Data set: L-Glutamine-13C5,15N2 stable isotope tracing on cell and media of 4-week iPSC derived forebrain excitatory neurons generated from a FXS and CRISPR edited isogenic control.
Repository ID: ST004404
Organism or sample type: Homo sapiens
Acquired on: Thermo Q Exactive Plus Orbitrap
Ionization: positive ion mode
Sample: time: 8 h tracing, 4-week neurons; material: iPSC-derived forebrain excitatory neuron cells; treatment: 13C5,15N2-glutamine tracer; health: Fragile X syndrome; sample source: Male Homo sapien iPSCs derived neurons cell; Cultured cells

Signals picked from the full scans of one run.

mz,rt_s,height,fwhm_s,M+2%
79.042,820,5.3e4,60,-
160.901,822,5.1e4,126,-
223.954,822,4.3e4,22,-
147.078,823,8.2e4,97,-
195.113,823,6.9e4,161,-
192.102,823,5.6e4,12,-
182.118,823,4.6e4,10,-
129.068,823,4.2e4,10,-
275.091,823,4.1e4,25,-
212.033,826,3.7e4,17,-
124.004,827,4.9e4,42,-
209.165,829,4.9e4,70,-
228.171,829,4.8e4,32,-
187.945,829,4.2e4,30,-
220.925,829,3.6e4,10,-
167.090,830,4.0e4,12,-
185.129,832,5.2e4,23,-
120.102,833,5.5e4,45,-
157.989,833,5.1e4,49,-
195.138,833,4.6e4,19,-
172.146,833,4.4e4,13,-
205.086,835,5.8e4,54,-
186.149,835,5.0e4,48,-
197.092,835,4.5e4,12,-
136.112,835,4.4e4,16,-
125.038,836,3.1e5,229,-
161.999,836,7.0e4,167,-
279.101,836,5.3e4,93,-
188.092,836,5.2e4,13,-
140.021,836,4.9e4,17,-
217.191,836,4.2e4,9,-
141.051,838,1.4e5,197,-
185.165,838,6.0e4,61,-
106.053,838,4.8e4,17,-
150.077,838,3.4e4,22,-
145.108,839,2.7e5,22,-
122.007,839,2.4e5,184,-
191.179,839,6.1e4,44,-
83.050,839,5.3e4,33,-
438.841,839,4.4e4,9,-
230.175,839,3.8e4,9,-
365.207,839,3.3e4,17,-
215.158,841,4.7e4,16,-
134.072,842,5.9e4,45,-
313.176,842,4.7e4,38,-
274.994,842,4.3e4,29,-
168.113,842,3.3e4,9,-
365.105,843,1.1e5,164,-
180.087,843,7.9e4,54,-
186.961,843,7.3e4,123,-
228.123,843,5.3e4,12,-
105.034,843,5.1e4,20,-
260.072,843,4.9e4,12,-
398.264,843,4.8e4,54,-
240.142,843,3.6e4,10,-
286.958,845,5.8e4,76,-
178.035,845,5.4e4,38,-
96.958,845,4.7e4,13,-
181.122,845,3.6e4,12,-
136.064,846,7.1e4,12,-
208.170,846,6.3e4,115,-
213.094,846,4.2e4,33,-
203.184,848,5.0e4,7,-
168.077,848,4.8e4,26,-
351.937,848,4.6e4,16,-
209.154,848,4.6e4,17,-
207.107,848,4.5e4,9,-
186.076,848,4.2e4,10,-
97.065,848,3.8e4,20,-
181.031,849,1.1e5,135,-
203.956,849,8.2e4,178,-
212.105,849,5.3e4,22,-
120.102,849,4.9e4,58,-
194.154,849,4.7e4,57,-
133.101,849,4.5e4,23,-
122.970,849,4.2e4,46,-
132.150,849,4.0e4,20,-
107.086,849,3.3e4,13,-
251.174,851,7.4e4,32,-
150.027,851,5.3e4,93,-
284.927,851,4.9e4,51,-
190.144,851,4.1e4,28,-
332.279,851,3.9e4,12,-
139.075,851,3.3e4,10,-
208.939,851,3.2e4,13,-
86.097,852,7.5e5,33,-
179.118,852,5.3e4,84,-
75.064,852,4.5e4,41,-
96.056,852,4.5e4,20,-
112.062,852,4.2e4,15,-
198.001,852,3.5e4,9,-
142.948,854,8.5e4,122,-
266.079,854,4.9e4,6,-
180.138,854,4.4e4,10,-
184.920,855,4.6e4,10,-
113.112,855,4.6e4,41,-
272.185,855,4.3e4,17,-
133.086,855,3.7e4,29,-
167.107,857,7.3e4,104,-
582.272,857,4.2e4,12,-
244.934,857,3.8e4,22,-
74.095,858,8.8e4,19,-
529.235,858,6.6e4,26,-
117.091,858,5.4e4,62,-
114.105,858,5.3e4,42,-
195.088,858,4.9e4,55,-
211.108,858,4.5e4,35,-
96.081,859,1.0e6,58,-
187.945,859,5.9e4,68,-
192.102,859,5.3e4,46,-
140.021,859,4.7e4,19,-
129.139,859,4.4e4,23,-
83.061,861,7.5e5,17,-
214.144,861,6.1e4,171,-
153.091,861,5.6e4,67,-
182.092,861,5.0e4,25,-
195.138,861,4.6e4,10,-
126.078,861,3.6e4,17,-
221.023,862,6.1e4,128,-
163.087,862,5.2e4,9,-
198.128,862,4.9e4,44,-
226.180,862,4.2e4,20,-
150.074,862,4.0e4,39,-
121.076,862,3.5e4,12,-
164.070,864,4.2e4,19,-
71.069,864,3.4e4,16,-
266.079,865,5.0e4,57,-
337.171,865,4.3e4,7,-
110.097,865,3.8e4,12,-
86.097,867,7.2e5,22,-
197.092,867,4.2e4,19,-
235.180,867,4.0e4,22,-
115.076,867,3.5e4,17,-
163.033,868,9.5e4,157,-
105.070,868,5.7e4,28,-
314.269,868,4.9e4,13,-
438.841,868,4.7e4,41,-
122.060,868,3.2e4,17,-
367.182,870,2.3e5,74,-
326.280,870,5.7e4,106,-
365.207,870,4.6e4,15,-
123.117,870,4.5e4,17,-
132.150,870,4.2e4,10,-
200.237,870,4.0e4,23,-
222.149,870,3.7e4,12,-
113.104,871,3.9e4,10,-
192.175,871,3.5e4,16,-
203.007,873,5.0e4,115,-
232.181,873,4.4e4,13,-
285.200,873,3.7e4,10,-
212.106,874,5.4e4,44,-
176.092,874,5.1e4,47,-
103.131,874,4.0e4,13,-
389.345,874,3.9e4,45,-
251.146,875,6.6e4,17,-
83.050,875,5.9e4,122,-
232.169,875,4.5e4,20,-
235.180,875,4.4e4,13,-
398.265,875,4.0e4,13,-
115.076,877,4.8e4,26,-
240.142,877,4.2e4,23,-
150.077,877,3.8e4,7,-
211.096,877,3.7e4,16,-
237.196,878,6.3e4,46,-
97.065,878,4.6e4,22,-
134.081,878,3.8e4,13,-
124.004,880,5.3e4,51,-
218.955,880,4.3e4,48,-
162.929,881,8.8e4,157,-
219.989,881,8.7e4,181,-
250.892,881,5.7e4,76,-
113.060,881,5.0e4,36,-
129.068,883,4.9e4,31,-
135.080,883,4.6e4,15,-
275.091,883,4.4e4,10,-
209.190,883,4.4e4,20,-
213.094,883,4.1e4,33,-
90.111,883,3.8e4,28,-
197.008,884,8.9e4,144,-
300.645,884,7.6e4,170,-
212.085,884,5.1e4,20,-
230.175,884,4.8e4,33,-
212.033,884,4.6e4,15,-
241.180,886,5.4e4,46,-
291.640,886,4.9e4,48,-
358.233,886,3.9e4,19,-
337.171,886,3.4e4,15,-
194.154,887,4.5e4,57,-
119.061,887,3.8e4,23,-
137.984,888,1.5e5,165,-
273.142,888,5.7e4,160,-
94.046,890,7.2e4,81,-
142.142,890,4.5e4,52,-
200.237,890,3.9e4,9,-
79.042,891,4.7e4,12,-
181.122,891,3.5e4,13,-
96.958,893,5.1e4,23,-
160.965,893,5.0e4,86,-
218.896,893,3.8e4,10,-
260.912,894,4.3e4,17,-
